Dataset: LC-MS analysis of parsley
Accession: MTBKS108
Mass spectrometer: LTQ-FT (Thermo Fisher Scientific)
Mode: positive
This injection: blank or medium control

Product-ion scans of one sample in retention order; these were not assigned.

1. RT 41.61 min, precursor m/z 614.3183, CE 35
596.8181 3464
595.9673 5218
592.7253 4981
588.4362 3417
578.9304 4054
572.9484 10000
570.3029 2811
561.7526 3783
551.2303 4538
485.9369 5181

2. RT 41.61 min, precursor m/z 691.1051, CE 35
673.9725 2751
672.8675 10000
668.9967 7734
668.3350 5010
638.2889 1862
631.8127 5825
629.1788 2756
609.0855 3560
496.4185 4773
328.2858 3879

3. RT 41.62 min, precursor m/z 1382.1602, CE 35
1337.6001 5469
1319.5696 10000

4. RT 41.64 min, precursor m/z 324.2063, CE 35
268.1699 10000
212.1298 336

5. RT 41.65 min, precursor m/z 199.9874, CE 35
158.8746 10000

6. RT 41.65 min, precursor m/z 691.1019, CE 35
678.0243 1622
673.0778 4365
672.4661 6052
663.5384 1460
656.2104 2505
649.6021 10000
647.1519 7813
627.1136 2755
617.9523 1866
505.0409 1536

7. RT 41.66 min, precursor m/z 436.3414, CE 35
422.4679 440
419.0346 695
418.2527 601
408.8534 504
399.2835 247
395.1635 312
391.8269 497
390.9441 10000
191.1287 285
149.1849 315

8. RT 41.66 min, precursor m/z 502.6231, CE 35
500.5930 3330
494.2095 3215
484.9849 5923
484.3671 5898
475.8862 10000
474.6777 3286
457.1469 3613
455.8134 5039
428.8788 5474
381.0507 4128

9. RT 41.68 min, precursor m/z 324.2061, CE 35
268.1578 10000
212.1293 301

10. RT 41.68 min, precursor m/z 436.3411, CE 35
418.9927 875
418.0328 2013
415.9633 765
407.3055 438
399.9709 630
395.0457 900
391.0331 10000
327.1235 378
308.2082 305
278.8391 816

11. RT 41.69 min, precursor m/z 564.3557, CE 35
547.3818 10000
545.9792 468
527.6320 315
517.3305 268
474.1752 235
472.3547 428
435.9335 257
254.8789 219

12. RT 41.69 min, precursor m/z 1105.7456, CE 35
1087.4673 3931
1063.8744 2595
1062.5471 10000

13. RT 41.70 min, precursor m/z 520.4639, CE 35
511.1392 1610
503.9722 2649
503.0349 10000
501.8761 6216
484.9146 2494
483.0355 1721
480.9598 2063
478.7407 5283
474.1208 1984
312.8107 1530

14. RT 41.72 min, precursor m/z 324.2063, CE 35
268.1546 10000
212.0542 330

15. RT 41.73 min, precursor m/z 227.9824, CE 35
210.1300 289
186.9603 10000

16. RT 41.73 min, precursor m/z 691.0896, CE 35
676.9472 2137
672.7512 4468
668.3884 8281
665.9406 1873
660.6904 10000
618.8329 1603
603.6237 1736
557.1562 7139
511.3047 3672
261.1867 1797

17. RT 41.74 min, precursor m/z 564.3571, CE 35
547.2802 10000
528.7833 202
522.6588 253
459.1868 248
397.2706 306
371.3441 211
308.8532 331

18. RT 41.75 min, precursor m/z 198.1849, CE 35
157.0088 7549
121.0400 4336
110.9654 4128
107.0397 6108
97.0388 8960
95.0677 4478
93.0492 4360
83.0284 10000
80.9569 6001
69.0426 4531

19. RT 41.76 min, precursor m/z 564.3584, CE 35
547.9406 202
547.2784 10000
503.2950 228
353.0355 338

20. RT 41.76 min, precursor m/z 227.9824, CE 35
210.2131 327
186.9376 10000

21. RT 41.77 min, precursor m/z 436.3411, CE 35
427.4220 428
424.3422 483
422.3255 615
419.0002 344
417.9485 1202
408.9074 507
395.2787 493
391.0494 10000
390.3416 1619
149.0375 813

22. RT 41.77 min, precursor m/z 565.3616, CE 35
548.3972 5640
547.3766 10000
546.7018 507
504.4277 427
485.0262 213
354.3152 337
312.9903 275
310.0841 475
265.0093 205

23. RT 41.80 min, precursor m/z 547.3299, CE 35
529.8149 4883
528.7626 10000
505.9119 4795
503.4546 7188
459.2996 2435
352.9733 2476
309.1149 4932
265.1412 3264
220.9723 3687
177.1318 4387

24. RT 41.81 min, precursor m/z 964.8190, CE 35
947.1848 1868
937.5052 10000
934.0085 6831
931.4896 3716
929.5438 1654
928.9288 3757
885.1807 5332

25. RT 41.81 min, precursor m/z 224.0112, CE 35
208.0533 500
207.0678 1552
206.1630 750
205.0530 316
200.8439 825
195.2010 389
182.9419 10000
165.0767 471
153.0862 823
152.1828 226

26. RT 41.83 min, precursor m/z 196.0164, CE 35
184.0194 385
178.0749 1114
175.1810 378
154.9351 7759
152.0341 886
151.0536 562
138.9897 1339
137.9800 10000
133.0072 361
89.0589 524

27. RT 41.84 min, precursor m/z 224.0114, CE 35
208.0810 773
207.0428 2452
206.1507 789
205.1658 768
200.9644 564
183.0097 10000
181.8952 407
180.8850 521
153.1022 975
152.1352 374

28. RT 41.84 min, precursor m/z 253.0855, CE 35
235.2023 10000
225.1272 6650
217.1252 2644
211.9643 3647
207.1700 5166
197.0919 3076
194.9960 3992
177.1747 3027
175.1265 3416
150.9838 9346

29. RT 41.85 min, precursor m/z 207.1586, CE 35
189.1887 818
165.9147 1163
163.1251 345
151.0065 10000
145.0039 3655
132.9799 5381
123.0753 353
119.0578 271
95.0905 293
88.9566 2529

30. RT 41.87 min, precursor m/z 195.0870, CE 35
177.0666 1146
163.0804 356
153.9538 512
150.9691 626
137.9825 10000
133.0509 1351
110.0731 315
106.9784 301
88.9908 1187

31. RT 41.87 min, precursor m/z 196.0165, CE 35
178.0697 620
154.9141 6558
152.0069 504
151.1034 606
139.1352 1880
138.0099 10000
134.1577 322
133.1700 373
110.0170 375
88.9881 361

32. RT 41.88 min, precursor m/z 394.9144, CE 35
380.1360 1289
377.0475 10000
376.2449 4185
353.8600 2053
351.8502 1998
344.2384 1442
339.2917 2228
299.3106 1179
295.2119 1626
203.0331 1631

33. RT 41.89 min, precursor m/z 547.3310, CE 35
537.8986 5972
529.4282 5684
520.6702 2996
505.9414 10000
504.7109 3481
503.2476 7661
415.2240 7827
371.3635 5215
309.2242 8750
177.0977 4468

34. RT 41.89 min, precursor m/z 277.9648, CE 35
260.1304 3823
259.1382 1752
237.0129 9399
236.0934 1776
235.1913 10000
234.0923 703
228.7435 605
215.0170 455
189.1898 641
177.0948 480

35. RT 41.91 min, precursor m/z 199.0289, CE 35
157.9688 10000
121.0331 966
114.0647 768
111.0415 587
107.0035 1304
94.8856 931
83.0133 1770
80.9975 974
78.9775 634
68.9725 997

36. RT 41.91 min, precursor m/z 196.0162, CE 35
178.1714 467
177.1226 425
163.1530 292
154.9086 6538
152.1358 340
139.0277 1674
137.9951 10000
132.9980 487
110.0745 344
89.1044 435

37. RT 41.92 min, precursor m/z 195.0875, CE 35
177.0184 922
167.0698 200
162.9987 285
153.9347 676
152.9276 210
151.0527 783
138.0295 10000
135.0495 307
133.0455 755
89.0323 795

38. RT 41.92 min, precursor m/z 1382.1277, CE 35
1364.1483 10000
1194.7499 6714

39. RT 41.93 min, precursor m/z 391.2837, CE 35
360.8465 1272
351.4198 823
350.6669 2062
346.9139 1068
328.8967 914
279.9374 2822
279.2319 1722
261.2329 1256
149.9843 5186
149.0747 10000

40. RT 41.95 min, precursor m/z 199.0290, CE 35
158.0017 10000
121.1026 884
110.9654 1006
107.0669 1166
96.9908 2029
95.0816 792
93.0793 1104
82.9651 1761
81.0526 1255
68.9292 789

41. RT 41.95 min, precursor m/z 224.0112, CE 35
208.0293 556
207.0954 1565
206.1512 562
205.1335 356
200.9439 511
196.0804 425
182.8936 10000
165.1276 203
152.9894 911
152.0558 529

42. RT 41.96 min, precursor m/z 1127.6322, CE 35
1100.1189 5723
895.8328 10000

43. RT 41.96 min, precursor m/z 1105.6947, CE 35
1088.6862 4368
1087.6166 1637
1069.7031 2081
1033.1515 1831
1017.6035 10000
982.3134 2120

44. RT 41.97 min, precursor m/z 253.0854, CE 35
239.1149 1669
234.8817 10000
225.2337 3313
212.0970 2096
209.1255 1125
208.0910 834
197.1492 2529
194.7703 1185
177.0774 812
151.0611 6680

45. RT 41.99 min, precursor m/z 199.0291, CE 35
157.9081 10000
121.0703 1375
111.0666 974
107.0793 1180
96.9930 2057
95.0428 984
92.9879 961
83.0271 2079
80.9823 1235
68.9569 1151

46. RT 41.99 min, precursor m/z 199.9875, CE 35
158.8785 10000

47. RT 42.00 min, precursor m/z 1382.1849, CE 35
1358.9302 10000

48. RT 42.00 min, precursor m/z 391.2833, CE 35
374.8781 2583
373.9576 4143
350.9789 2725
349.0035 1840
347.1747 1705
279.9937 3730
279.0085 2507
167.0446 1780
149.9772 3018
149.0276 10000

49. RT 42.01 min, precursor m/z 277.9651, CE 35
265.0591 563
261.2466 881
260.0109 2634
258.9626 706
254.8514 965
249.0382 374
237.0226 10000
235.0937 7925
231.1842 1127
207.8448 410

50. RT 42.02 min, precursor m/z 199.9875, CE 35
158.8844 10000

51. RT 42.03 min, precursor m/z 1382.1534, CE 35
1270.3389 10000

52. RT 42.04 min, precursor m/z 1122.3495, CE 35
1048.9801 443
991.2224 2015
990.1729 10000
970.2766 992
891.3081 724
890.0560 2742
879.1479 1609
878.2314 3325
790.3658 490
778.1677 2693

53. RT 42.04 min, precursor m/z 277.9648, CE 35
260.0459 2155
259.0233 2031
249.7833 490
249.1507 527
236.9394 6768
236.2875 3149
235.1647 10000
232.2522 1097
174.9730 411
158.9610 556

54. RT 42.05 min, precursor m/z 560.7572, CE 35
543.2992 10000
541.9660 8887
533.4195 1813
519.2944 5010
514.6882 4905
481.3542 2375
469.2214 1687
463.3362 6626
453.7903 2327
356.7827 1840

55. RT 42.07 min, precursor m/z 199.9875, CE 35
158.8768 10000

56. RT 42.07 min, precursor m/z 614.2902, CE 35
599.8522 4688
596.0374 10000
568.2131 5493
542.1402 5444
525.9236 3418
509.3542 3005
508.5334 5933
470.2909 3486
371.3861 3245
198.9863 4868

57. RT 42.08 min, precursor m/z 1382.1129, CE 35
1128.0747 10000

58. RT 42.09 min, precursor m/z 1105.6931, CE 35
1105.6238 10000

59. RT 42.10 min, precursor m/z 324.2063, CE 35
268.1536 10000
212.1458 314

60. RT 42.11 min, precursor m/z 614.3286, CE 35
596.5714 3861
595.8276 9893
586.8354 4004
577.1190 3278
572.5771 4740
569.8112 3879
567.9039 10000
558.7890 2457
532.5480 4915
285.7901 4036

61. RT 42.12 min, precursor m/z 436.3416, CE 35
418.9694 368
418.0677 670
408.1021 252
394.9396 600
391.1902 10000
372.8328 506
367.1058 209
301.3610 369
279.1137 436
193.9017 285

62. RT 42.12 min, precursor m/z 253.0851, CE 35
235.2358 10000
230.0871 1440
225.2186 6460
212.1083 4204
207.2009 1456
197.1582 1715
195.2098 1760
191.0827 1604
150.9794 9497
105.0799 1294

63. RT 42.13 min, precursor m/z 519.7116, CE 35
511.1299 10000
503.2845 6235
501.8041 6045
500.8609 4897
478.5306 2546
476.9060 6099
473.0927 6699
410.1118 3870
362.3056 2856
281.2209 2991

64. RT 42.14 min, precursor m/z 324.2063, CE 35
268.1569 10000
212.1695 291

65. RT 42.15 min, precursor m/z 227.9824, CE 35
186.9690 10000

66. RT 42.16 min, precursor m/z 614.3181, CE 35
601.9898 2974
597.0419 6089
574.6630 2756
572.5626 10000
569.4315 4919
564.6028 2861
558.9400 3271
533.1665 3198
500.9022 6606
327.1827 2944

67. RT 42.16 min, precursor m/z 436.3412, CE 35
430.0645 299
419.0801 449
418.2013 688
390.9318 10000
378.1298 233
372.9500 501
355.2422 306
336.4034 287
278.9205 283
149.0989 396

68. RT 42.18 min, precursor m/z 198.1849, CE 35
180.1942 3354
157.0124 6265
121.0068 5791
106.9978 5498
96.8868 10000
94.9564 4011
93.0226 5020
83.0753 9492
80.9869 4683
68.9937 4565

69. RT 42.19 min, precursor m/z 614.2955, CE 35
601.1111 7715
596.9163 10000
595.7673 8320
586.5822 7476
585.8374 4653
578.8203 5229
573.0701 6055
541.8008 6699
491.5189 6826
464.0081 4534

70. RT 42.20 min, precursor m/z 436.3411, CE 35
418.2422 549
412.8272 235
409.8245 207
400.0582 408
393.1463 258
391.2260 10000
390.4543 2140

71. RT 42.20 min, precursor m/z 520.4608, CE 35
504.7971 1853
504.0735 1281
503.2924 10000
502.2023 4707
485.2030 1815
484.0257 1375
415.0186 1554
396.9021 1525
370.8507 1693
196.9164 2449

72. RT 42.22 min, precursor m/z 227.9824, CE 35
186.9581 10000

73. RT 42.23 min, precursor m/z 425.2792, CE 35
407.2323 10000
405.2092 4341
395.2141 1105
387.1921 1028
383.7807 2649
378.2034 1082
365.3661 2058
175.2008 1183
159.0607 1350
123.0472 1375

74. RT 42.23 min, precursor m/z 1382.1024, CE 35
1361.4875 10000

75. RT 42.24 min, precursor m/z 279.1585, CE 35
261.0865 4185
237.9164 3643
236.9428 1511
234.2541 484
205.0307 10000
203.2401 682
201.1384 605
179.1564 514
166.9868 8027
149.0481 5093

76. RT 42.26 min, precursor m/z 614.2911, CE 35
602.5468 4817
596.4891 2402
595.8475 9248
577.4075 2520
570.8038 3413
568.8914 2749
568.1472 10000
541.4789 3506
467.7355 1510
412.3234 2109

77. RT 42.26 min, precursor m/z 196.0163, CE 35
178.1256 1161
177.1479 990
163.1703 422
154.9296 8511
151.9867 748
151.0747 1060
139.0913 1761
137.9758 10000
133.0972 884
88.9610 648

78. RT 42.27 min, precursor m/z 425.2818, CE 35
417.7824 4336
416.1906 3372
406.9461 10000
401.8871 3108
388.1270 3694
383.9214 9092
378.9342 4019
339.1588 2683
251.2716 2167
215.0768 2974

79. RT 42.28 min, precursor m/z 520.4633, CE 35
506.0596 1724
503.1738 10000
501.9696 4441
493.1970 4546
484.1884 1622
483.1982 1881
478.9805 5356
475.6589 2147
473.8999 3271
457.1937 1846

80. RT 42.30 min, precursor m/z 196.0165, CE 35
178.0591 507
177.1413 393
173.0528 332
154.9141 7695
152.0158 1000
139.0548 1752
138.0587 10000
134.1112 307
89.1025 486

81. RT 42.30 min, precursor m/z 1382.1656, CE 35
1297.5094 10000
1253.4808 1321

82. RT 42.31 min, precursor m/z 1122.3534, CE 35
1091.1865 878
991.1819 3604
990.1691 10000
971.2217 676
890.9856 1057
890.1080 1582
878.0419 3027
778.1919 2218
766.0146 1078
678.2660 1170

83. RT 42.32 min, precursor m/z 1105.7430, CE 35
1086.9282 2338
1080.0109 1505
1069.0122 3491
1067.1692 10000
1033.7023 9434
945.8456 2502
466.8737 2632

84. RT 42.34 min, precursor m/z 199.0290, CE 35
157.9978 10000
121.1089 1039
111.0820 966
107.0061 1210
100.0383 577
97.0604 1710
95.0498 773
83.0501 1543
81.0088 1138
68.9926 812

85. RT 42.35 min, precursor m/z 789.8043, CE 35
772.4322 4673
771.8098 10000
763.5206 2217
744.1027 5874
725.8240 5107
724.1817 4954
642.5698 7861
625.4122 7227

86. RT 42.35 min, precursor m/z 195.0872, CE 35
177.0513 800
153.9409 483
151.0531 460
137.9845 10000
135.1137 231
133.0615 950
89.0037 900

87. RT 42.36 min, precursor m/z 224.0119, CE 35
208.0815 966
207.2225 1754
206.1512 920
205.1050 307
200.7814 1029
196.1101 276
193.0439 258
182.9449 10000
165.1781 481
153.1397 508

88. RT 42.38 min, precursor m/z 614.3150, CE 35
595.7146 10000
586.6436 1812
578.2527 1029
576.9237 1327
573.1130 928
570.6904 3267
568.3231 2466
560.3819 1868
328.2593 1025
277.2568 1653

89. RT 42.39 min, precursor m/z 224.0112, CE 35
208.0598 477
207.0850 1212
205.0647 203
200.9204 809
195.8896 337
195.2259 229
182.9769 10000
153.0841 1164

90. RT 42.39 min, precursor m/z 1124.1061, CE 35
1107.2595 1328
1036.7035 1237
992.2974 10000
990.8394 2629
880.2653 5474
677.9907 2869
444.3518 3086

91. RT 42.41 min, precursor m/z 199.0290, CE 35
157.9118 10000
121.1027 831
111.0678 714
107.0746 892
97.0586 1913
95.0231 944
93.0411 724
83.0263 1780
80.9890 1239
68.9442 846

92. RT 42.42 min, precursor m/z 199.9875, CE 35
158.8589 10000

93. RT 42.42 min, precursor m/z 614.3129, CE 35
604.4636 9312
596.2191 8276
595.2669 6504
582.5255 7896
578.6979 9570
568.8431 2036
567.7903 10000
551.0444 5225
478.7825 2649
405.0587 2881

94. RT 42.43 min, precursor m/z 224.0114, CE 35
209.1348 480
208.0820 504
207.0984 1672
206.1003 712
205.0835 620
200.7818 481
182.9481 10000
179.8332 416
153.0908 613
151.9403 634

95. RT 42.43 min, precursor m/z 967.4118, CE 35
964.8558 2078
949.8218 1989
948.9417 10000
937.8635 9341
932.6452 3704
879.5497 8750
635.1385 3613
459.4460 2893

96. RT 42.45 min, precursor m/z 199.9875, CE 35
158.8771 10000

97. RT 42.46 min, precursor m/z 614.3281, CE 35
606.2573 6909
596.5550 7354
595.8972 10000
589.6913 6245
573.0279 4070
571.8951 3047
534.8499 2469
425.3229 1942
380.1844 3931
201.9508 3433

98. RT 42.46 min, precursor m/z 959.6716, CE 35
933.7959 2101
922.4115 10000
916.4753 5425
904.4753 5293
867.6520 1882
797.9219 6025
748.7672 3601

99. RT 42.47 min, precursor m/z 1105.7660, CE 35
1102.8727 4265
1091.2430 10000
980.6825 7285

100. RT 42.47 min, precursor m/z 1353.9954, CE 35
1336.5120 9023
1333.3865 9453
1234.5624 10000
